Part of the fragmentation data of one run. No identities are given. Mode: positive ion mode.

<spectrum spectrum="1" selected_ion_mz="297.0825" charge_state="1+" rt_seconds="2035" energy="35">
<peaks>
<ion mz="282.0966" intensity="13"/>
<ion mz="281.0568" intensity="100"/>
<ion mz="279.2517" intensity="9"/>
</peaks>
</spectrum>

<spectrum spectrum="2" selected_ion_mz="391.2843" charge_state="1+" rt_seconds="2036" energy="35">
<peaks>
<ion mz="373.9396" intensity="3"/>
<ion mz="373.0160" intensity="14"/>
<ion mz="331.2968" intensity="2"/>
<ion mz="328.0315" intensity="5"/>
<ion mz="299.0781" intensity="11"/>
<ion mz="297.1133" intensity="2"/>
<ion mz="278.9088" intensity="46"/>
<ion mz="259.7587" intensity="7"/>
<ion mz="166.9837" intensity="25"/>
<ion mz="149.0400" intensity="100"/>
</peaks>
</spectrum>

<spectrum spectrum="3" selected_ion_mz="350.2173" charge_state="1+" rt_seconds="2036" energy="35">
<peaks>
<ion mz="341.2559" intensity="30"/>
<ion mz="332.8556" intensity="19"/>
<ion mz="332.0406" intensity="100"/>
<ion mz="309.0191" intensity="16"/>
<ion mz="306.7425" intensity="9"/>
<ion mz="305.1590" intensity="21"/>
<ion mz="304.1451" intensity="10"/>
<ion mz="293.2951" intensity="10"/>
<ion mz="291.1040" intensity="10"/>
<ion mz="286.8623" intensity="34"/>
<ion mz="276.0317" intensity="14"/>
<ion mz="270.7220" intensity="11"/>
<ion mz="220.0605" intensity="17"/>
<ion mz="109.0298" intensity="10"/>
</peaks>
</spectrum>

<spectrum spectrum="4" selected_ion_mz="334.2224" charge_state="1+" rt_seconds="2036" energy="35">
<peaks>
<ion mz="317.2494" intensity="13"/>
<ion mz="316.1940" intensity="81"/>
<ion mz="293.9408" intensity="9"/>
<ion mz="292.9899" intensity="46"/>
<ion mz="288.9832" intensity="100"/>
<ion mz="288.2076" intensity="10"/>
<ion mz="270.7343" intensity="57"/>
<ion mz="260.0027" intensity="12"/>
<ion mz="215.2376" intensity="17"/>
<ion mz="171.1080" intensity="9"/>
<ion mz="156.9657" intensity="18"/>
<ion mz="153.1790" intensity="9"/>
<ion mz="112.9881" intensity="28"/>
<ion mz="97.0862" intensity="9"/>
</peaks>
</spectrum>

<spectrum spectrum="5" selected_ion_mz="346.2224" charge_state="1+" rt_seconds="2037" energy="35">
<peaks>
<ion mz="329.2514" intensity="15"/>
<ion mz="328.1407" intensity="100"/>
<ion mz="310.2093" intensity="15"/>
<ion mz="301.2304" intensity="61"/>
<ion mz="283.0694" intensity="72"/>
<ion mz="267.0599" intensity="11"/>
<ion mz="265.1296" intensity="26"/>
<ion mz="241.1588" intensity="10"/>
<ion mz="227.2768" intensity="10"/>
<ion mz="224.8561" intensity="14"/>
<ion mz="223.0685" intensity="24"/>
<ion mz="209.2196" intensity="13"/>
<ion mz="183.1023" intensity="12"/>
<ion mz="113.0995" intensity="12"/>
</peaks>
</spectrum>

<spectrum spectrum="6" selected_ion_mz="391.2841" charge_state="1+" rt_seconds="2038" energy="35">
<peaks>
<ion mz="373.8803" intensity="4"/>
<ion mz="372.8843" intensity="15"/>
<ion mz="348.1792" intensity="2"/>
<ion mz="345.8822" intensity="3"/>
<ion mz="326.8517" intensity="3"/>
<ion mz="298.9031" intensity="15"/>
<ion mz="278.9935" intensity="38"/>
<ion mz="167.0621" intensity="17"/>
<ion mz="149.0361" intensity="100"/>
</peaks>
</spectrum>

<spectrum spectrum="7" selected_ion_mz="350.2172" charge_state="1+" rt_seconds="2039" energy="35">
<peaks>
<ion mz="341.3916" intensity="21"/>
<ion mz="333.3991" intensity="24"/>
<ion mz="332.1180" intensity="100"/>
<ion mz="320.2564" intensity="10"/>
<ion mz="314.3805" intensity="19"/>
<ion mz="309.0997" intensity="19"/>
<ion mz="305.0131" intensity="30"/>
<ion mz="304.0815" intensity="23"/>
<ion mz="286.0735" intensity="12"/>
<ion mz="275.7791" intensity="31"/>
<ion mz="269.1912" intensity="14"/>
<ion mz="219.8044" intensity="12"/>
<ion mz="157.0954" intensity="11"/>
<ion mz="122.9989" intensity="21"/>
</peaks>
</spectrum>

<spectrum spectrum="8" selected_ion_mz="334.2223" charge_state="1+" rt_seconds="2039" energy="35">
<peaks>
<ion mz="319.3168" intensity="10"/>
<ion mz="316.9228" intensity="18"/>
<ion mz="315.9995" intensity="62"/>
<ion mz="293.0064" intensity="22"/>
<ion mz="288.9258" intensity="32"/>
<ion mz="288.1775" intensity="16"/>
<ion mz="270.7844" intensity="100"/>
<ion mz="260.2420" intensity="13"/>
<ion mz="237.0276" intensity="7"/>
<ion mz="214.9555" intensity="8"/>
<ion mz="171.1308" intensity="13"/>
<ion mz="156.9451" intensity="7"/>
<ion mz="113.1055" intensity="17"/>
<ion mz="111.1102" intensity="14"/>
</peaks>
</spectrum>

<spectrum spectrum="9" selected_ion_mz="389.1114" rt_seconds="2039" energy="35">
<peaks>
<ion mz="371.6663" intensity="7"/>
<ion mz="370.8488" intensity="45"/>
<ion mz="353.1509" intensity="6"/>
<ion mz="344.1711" intensity="22"/>
<ion mz="342.9980" intensity="12"/>
<ion mz="330.1075" intensity="6"/>
<ion mz="326.0767" intensity="27"/>
<ion mz="324.9974" intensity="43"/>
<ion mz="308.1537" intensity="5"/>
<ion mz="307.1245" intensity="8"/>
<ion mz="297.0498" intensity="100"/>
<ion mz="286.0996" intensity="5"/>
<ion mz="148.9960" intensity="8"/>
<ion mz="133.0449" intensity="5"/>
</peaks>
</spectrum>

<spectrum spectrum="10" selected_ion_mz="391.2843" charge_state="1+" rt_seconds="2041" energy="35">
<peaks>
<ion mz="374.4518" intensity="4"/>
<ion mz="373.1761" intensity="6"/>
<ion mz="355.2292" intensity="3"/>
<ion mz="350.0145" intensity="2"/>
<ion mz="346.1192" intensity="3"/>
<ion mz="327.9372" intensity="6"/>
<ion mz="310.0253" intensity="2"/>
<ion mz="299.0767" intensity="12"/>
<ion mz="279.0531" intensity="51"/>
<ion mz="212.8675" intensity="2"/>
<ion mz="166.9760" intensity="21"/>
<ion mz="149.1321" intensity="100"/>
</peaks>
</spectrum>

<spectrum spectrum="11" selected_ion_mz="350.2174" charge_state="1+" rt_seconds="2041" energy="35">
<peaks>
<ion mz="340.8474" intensity="17"/>
<ion mz="333.0977" intensity="49"/>
<ion mz="332.2159" intensity="100"/>
<ion mz="314.3906" intensity="32"/>
<ion mz="309.3193" intensity="28"/>
<ion mz="307.0921" intensity="13"/>
<ion mz="306.2096" intensity="15"/>
<ion mz="305.1712" intensity="50"/>
<ion mz="303.1618" intensity="13"/>
<ion mz="287.3606" intensity="17"/>
<ion mz="276.0818" intensity="61"/>
<ion mz="195.1061" intensity="13"/>
<ion mz="113.0249" intensity="27"/>
<ion mz="108.9799" intensity="16"/>
</peaks>
</spectrum>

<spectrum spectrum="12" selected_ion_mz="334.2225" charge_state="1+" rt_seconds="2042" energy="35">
<peaks>
<ion mz="319.0585" intensity="15"/>
<ion mz="317.0702" intensity="24"/>
<ion mz="316.1539" intensity="74"/>
<ion mz="297.9934" intensity="14"/>
<ion mz="292.8412" intensity="27"/>
<ion mz="289.0639" intensity="95"/>
<ion mz="287.7878" intensity="30"/>
<ion mz="270.8458" intensity="100"/>
<ion mz="260.2854" intensity="27"/>
<ion mz="213.2358" intensity="11"/>
<ion mz="169.1816" intensity="13"/>
<ion mz="113.1043" intensity="18"/>
<ion mz="111.0460" intensity="22"/>
<ion mz="109.0444" intensity="17"/>
</peaks>
</spectrum>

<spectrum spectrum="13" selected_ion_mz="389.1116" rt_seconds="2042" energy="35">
<peaks>
<ion mz="371.1516" intensity="27"/>
<ion mz="353.0163" intensity="4"/>
<ion mz="347.8426" intensity="6"/>
<ion mz="344.0901" intensity="7"/>
<ion mz="343.0508" intensity="17"/>
<ion mz="342.4074" intensity="5"/>
<ion mz="326.1151" intensity="20"/>
<ion mz="325.0688" intensity="42"/>
<ion mz="317.1403" intensity="4"/>
<ion mz="313.0516" intensity="5"/>
<ion mz="297.0216" intensity="100"/>
<ion mz="267.1473" intensity="4"/>
<ion mz="265.2274" intensity="4"/>
<ion mz="149.1427" intensity="6"/>
</peaks>
</spectrum>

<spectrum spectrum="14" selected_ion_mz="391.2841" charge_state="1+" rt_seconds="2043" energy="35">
<peaks>
<ion mz="384.8962" intensity="3"/>
<ion mz="372.9902" intensity="9"/>
<ion mz="355.3740" intensity="2"/>
<ion mz="346.1218" intensity="6"/>
<ion mz="328.2530" intensity="3"/>
<ion mz="299.1175" intensity="11"/>
<ion mz="279.0897" intensity="44"/>
<ion mz="167.0605" intensity="36"/>
<ion mz="149.0308" intensity="100"/>
</peaks>
</spectrum>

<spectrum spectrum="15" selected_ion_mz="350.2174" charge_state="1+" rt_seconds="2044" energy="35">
<peaks>
<ion mz="341.3256" intensity="40"/>
<ion mz="333.1699" intensity="16"/>
<ion mz="332.2807" intensity="100"/>
<ion mz="325.0616" intensity="18"/>
<ion mz="314.7076" intensity="11"/>
<ion mz="309.3602" intensity="13"/>
<ion mz="308.6967" intensity="18"/>
<ion mz="305.1965" intensity="27"/>
<ion mz="291.9596" intensity="15"/>
<ion mz="276.0760" intensity="41"/>
<ion mz="271.1375" intensity="21"/>
<ion mz="219.9313" intensity="16"/>
<ion mz="157.0447" intensity="10"/>
<ion mz="122.9963" intensity="17"/>
</peaks>
</spectrum>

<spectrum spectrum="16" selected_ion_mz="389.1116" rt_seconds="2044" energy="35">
<peaks>
<ion mz="372.1219" intensity="8"/>
<ion mz="371.0795" intensity="24"/>
<ion mz="370.3968" intensity="6"/>
<ion mz="356.8050" intensity="3"/>
<ion mz="353.1602" intensity="6"/>
<ion mz="344.0674" intensity="8"/>
<ion mz="343.1384" intensity="8"/>
<ion mz="326.1499" intensity="20"/>
<ion mz="325.0307" intensity="17"/>
<ion mz="307.3823" intensity="7"/>
<ion mz="296.9254" intensity="100"/>
<ion mz="225.0388" intensity="3"/>
<ion mz="149.0570" intensity="8"/>
<ion mz="133.0233" intensity="3"/>
</peaks>
</spectrum>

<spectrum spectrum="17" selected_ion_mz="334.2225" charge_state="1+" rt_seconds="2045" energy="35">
<peaks>
<ion mz="324.7662" intensity="13"/>
<ion mz="317.1360" intensity="30"/>
<ion mz="315.9959" intensity="100"/>
<ion mz="293.8995" intensity="11"/>
<ion mz="293.0765" intensity="47"/>
<ion mz="289.0894" intensity="86"/>
<ion mz="288.0604" intensity="51"/>
<ion mz="271.0986" intensity="62"/>
<ion mz="270.3059" intensity="39"/>
<ion mz="259.9764" intensity="43"/>
<ion mz="238.2930" intensity="17"/>
<ion mz="231.2863" intensity="17"/>
<ion mz="167.2083" intensity="12"/>
<ion mz="113.1129" intensity="84"/>
</peaks>
</spectrum>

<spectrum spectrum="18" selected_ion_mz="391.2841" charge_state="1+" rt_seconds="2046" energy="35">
<peaks>
<ion mz="373.7829" intensity="2"/>
<ion mz="373.0274" intensity="7"/>
<ion mz="350.1069" intensity="3"/>
<ion mz="327.8421" intensity="5"/>
<ion mz="299.0951" intensity="14"/>
<ion mz="297.7894" intensity="2"/>
<ion mz="297.1156" intensity="3"/>
<ion mz="278.9208" intensity="34"/>
<ion mz="221.2737" intensity="2"/>
<ion mz="167.0711" intensity="28"/>
<ion mz="148.9885" intensity="100"/>
</peaks>
</spectrum>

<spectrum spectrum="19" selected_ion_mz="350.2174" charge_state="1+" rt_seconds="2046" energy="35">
<peaks>
<ion mz="341.7025" intensity="13"/>
<ion mz="341.0923" intensity="26"/>
<ion mz="332.3459" intensity="100"/>
<ion mz="309.1190" intensity="28"/>
<ion mz="305.0570" intensity="89"/>
<ion mz="291.9468" intensity="13"/>
<ion mz="287.0638" intensity="23"/>
<ion mz="279.0445" intensity="21"/>
<ion mz="275.8286" intensity="14"/>
<ion mz="270.9506" intensity="16"/>
<ion mz="227.2373" intensity="13"/>
<ion mz="219.0898" intensity="13"/>
<ion mz="152.0854" intensity="11"/>
<ion mz="111.0607" intensity="41"/>
</peaks>
</spectrum>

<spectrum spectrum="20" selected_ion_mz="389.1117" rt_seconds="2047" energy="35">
<peaks>
<ion mz="380.1155" intensity="4"/>
<ion mz="372.2533" intensity="6"/>
<ion mz="371.0624" intensity="35"/>
<ion mz="353.1055" intensity="5"/>
<ion mz="344.2157" intensity="8"/>
<ion mz="326.1898" intensity="7"/>
<ion mz="325.1177" intensity="22"/>
<ion mz="307.2145" intensity="6"/>
<ion mz="297.0784" intensity="100"/>
<ion mz="281.0930" intensity="6"/>
<ion mz="265.2039" intensity="4"/>
<ion mz="223.0274" intensity="10"/>
<ion mz="167.0932" intensity="6"/>
<ion mz="148.9889" intensity="8"/>
</peaks>
</spectrum>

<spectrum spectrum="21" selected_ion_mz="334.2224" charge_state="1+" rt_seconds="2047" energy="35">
<peaks>
<ion mz="317.2102" intensity="20"/>
<ion mz="316.2211" intensity="100"/>
<ion mz="311.2078" intensity="11"/>
<ion mz="298.8701" intensity="8"/>
<ion mz="298.1430" intensity="14"/>
<ion mz="293.0366" intensity="27"/>
<ion mz="288.9773" intensity="41"/>
<ion mz="271.0243" intensity="57"/>
<ion mz="270.2891" intensity="14"/>
<ion mz="230.9568" intensity="10"/>
<ion mz="221.8766" intensity="10"/>
<ion mz="153.1809" intensity="10"/>
<ion mz="123.1652" intensity="15"/>
<ion mz="112.9921" intensity="42"/>
</peaks>
</spectrum>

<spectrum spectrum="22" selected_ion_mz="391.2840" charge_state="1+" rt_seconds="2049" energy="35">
<peaks>
<ion mz="373.0431" intensity="9"/>
<ion mz="346.0799" intensity="5"/>
<ion mz="345.1996" intensity="3"/>
<ion mz="331.3156" intensity="5"/>
<ion mz="327.9000" intensity="6"/>
<ion mz="299.0377" intensity="6"/>
<ion mz="296.9799" intensity="4"/>
<ion mz="278.8435" intensity="40"/>
<ion mz="260.7570" intensity="15"/>
<ion mz="259.9143" intensity="10"/>
<ion mz="231.2655" intensity="3"/>
<ion mz="167.0191" intensity="28"/>
<ion mz="149.0138" intensity="100"/>
<ion mz="121.0179" intensity="2"/>
</peaks>
</spectrum>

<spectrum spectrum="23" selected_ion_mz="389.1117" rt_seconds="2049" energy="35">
<peaks>
<ion mz="380.2567" intensity="7"/>
<ion mz="372.1201" intensity="8"/>
<ion mz="371.1753" intensity="28"/>
<ion mz="353.2511" intensity="4"/>
<ion mz="343.1100" intensity="16"/>
<ion mz="335.2180" intensity="4"/>
<ion mz="329.1457" intensity="5"/>
<ion mz="326.1059" intensity="12"/>
<ion mz="325.0937" intensity="19"/>
<ion mz="297.0463" intensity="100"/>
<ion mz="185.0342" intensity="5"/>
<ion mz="166.8147" intensity="6"/>
<ion mz="148.9806" intensity="4"/>
<ion mz="133.0805" intensity="5"/>
</peaks>
</spectrum>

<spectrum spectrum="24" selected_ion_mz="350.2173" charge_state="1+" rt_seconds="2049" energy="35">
<peaks>
<ion mz="341.2766" intensity="29"/>
<ion mz="340.0610" intensity="11"/>
<ion mz="333.0668" intensity="25"/>
<ion mz="332.2416" intensity="100"/>
<ion mz="330.0330" intensity="13"/>
<ion mz="309.1440" intensity="57"/>
<ion mz="304.9504" intensity="24"/>
<ion mz="297.3048" intensity="11"/>
<ion mz="286.8523" intensity="31"/>
<ion mz="284.8142" intensity="14"/>
<ion mz="269.0100" intensity="17"/>
<ion mz="215.1197" intensity="14"/>
<ion mz="213.0740" intensity="11"/>
<ion mz="136.9786" intensity="21"/>
</peaks>
</spectrum>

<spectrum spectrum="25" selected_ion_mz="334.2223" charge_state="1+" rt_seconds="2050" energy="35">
<peaks>
<ion mz="325.0656" intensity="26"/>
<ion mz="316.8476" intensity="46"/>
<ion mz="316.0056" intensity="71"/>
<ion mz="293.1099" intensity="19"/>
<ion mz="288.9070" intensity="100"/>
<ion mz="270.8912" intensity="34"/>
<ion mz="269.9514" intensity="24"/>
<ion mz="259.9833" intensity="10"/>
<ion mz="232.8100" intensity="14"/>
<ion mz="212.8163" intensity="17"/>
<ion mz="156.9505" intensity="19"/>
<ion mz="153.1651" intensity="17"/>
<ion mz="113.0490" intensity="45"/>
<ion mz="111.0935" intensity="14"/>
</peaks>
</spectrum>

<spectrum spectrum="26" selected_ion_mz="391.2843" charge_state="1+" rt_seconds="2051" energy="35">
<peaks>
<ion mz="373.7603" intensity="3"/>
<ion mz="372.8726" intensity="11"/>
<ion mz="349.6727" intensity="3"/>
<ion mz="344.8807" intensity="2"/>
<ion mz="328.0038" intensity="6"/>
<ion mz="319.1229" intensity="2"/>
<ion mz="299.0374" intensity="15"/>
<ion mz="297.1756" intensity="2"/>
<ion mz="279.0148" intensity="39"/>
<ion mz="167.0662" intensity="24"/>
<ion mz="148.9961" intensity="100"/>
</peaks>
</spectrum>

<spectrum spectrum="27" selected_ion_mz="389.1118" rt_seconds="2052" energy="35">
<peaks>
<ion mz="375.7264" intensity="3"/>
<ion mz="371.0997" intensity="40"/>
<ion mz="344.2089" intensity="8"/>
<ion mz="331.3749" intensity="3"/>
<ion mz="326.1737" intensity="17"/>
<ion mz="325.0590" intensity="22"/>
<ion mz="299.1846" intensity="3"/>
<ion mz="297.0291" intensity="100"/>
<ion mz="284.0955" intensity="5"/>
<ion mz="254.9711" intensity="5"/>
<ion mz="224.9871" intensity="3"/>
<ion mz="223.1712" intensity="5"/>
<ion mz="166.8813" intensity="7"/>
<ion mz="149.0513" intensity="9"/>
</peaks>
</spectrum>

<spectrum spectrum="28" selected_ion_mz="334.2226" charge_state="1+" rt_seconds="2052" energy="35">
<peaks>
<ion mz="316.9486" intensity="9"/>
<ion mz="316.1146" intensity="30"/>
<ion mz="299.1645" intensity="15"/>
<ion mz="298.0126" intensity="8"/>
<ion mz="293.0401" intensity="13"/>
<ion mz="288.8764" intensity="100"/>
<ion mz="287.8104" intensity="12"/>
<ion mz="274.1841" intensity="5"/>
<ion mz="271.1505" intensity="27"/>
<ion mz="260.1754" intensity="20"/>
<ion mz="169.1693" intensity="7"/>
<ion mz="153.0303" intensity="11"/>
<ion mz="146.1585" intensity="5"/>
<ion mz="113.1284" intensity="16"/>
</peaks>
</spectrum>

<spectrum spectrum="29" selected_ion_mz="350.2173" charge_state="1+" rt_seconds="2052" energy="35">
<peaks>
<ion mz="341.9171" intensity="24"/>
<ion mz="341.1737" intensity="9"/>
<ion mz="339.0714" intensity="11"/>
<ion mz="332.9742" intensity="28"/>
<ion mz="332.1309" intensity="100"/>
<ion mz="320.3995" intensity="10"/>
<ion mz="308.8951" intensity="27"/>
<ion mz="308.0838" intensity="10"/>
<ion mz="304.9982" intensity="25"/>
<ion mz="304.1982" intensity="15"/>
<ion mz="286.7574" intensity="24"/>
<ion mz="276.2769" intensity="16"/>
<ion mz="130.0447" intensity="16"/>
<ion mz="112.9605" intensity="10"/>
</peaks>
</spectrum>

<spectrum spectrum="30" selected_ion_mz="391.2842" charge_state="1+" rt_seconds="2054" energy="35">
<peaks>
<ion mz="373.2282" intensity="11"/>
<ion mz="345.1308" intensity="2"/>
<ion mz="327.8039" intensity="3"/>
<ion mz="299.0313" intensity="6"/>
<ion mz="296.8596" intensity="2"/>
<ion mz="278.9704" intensity="40"/>
<ion mz="260.8863" intensity="11"/>
<ion mz="260.1706" intensity="6"/>
<ion mz="258.7448" intensity="2"/>
<ion mz="166.9261" intensity="19"/>
<ion mz="149.1399" intensity="100"/>
</peaks>
</spectrum>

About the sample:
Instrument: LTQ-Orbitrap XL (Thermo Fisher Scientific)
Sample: blank injection
Project: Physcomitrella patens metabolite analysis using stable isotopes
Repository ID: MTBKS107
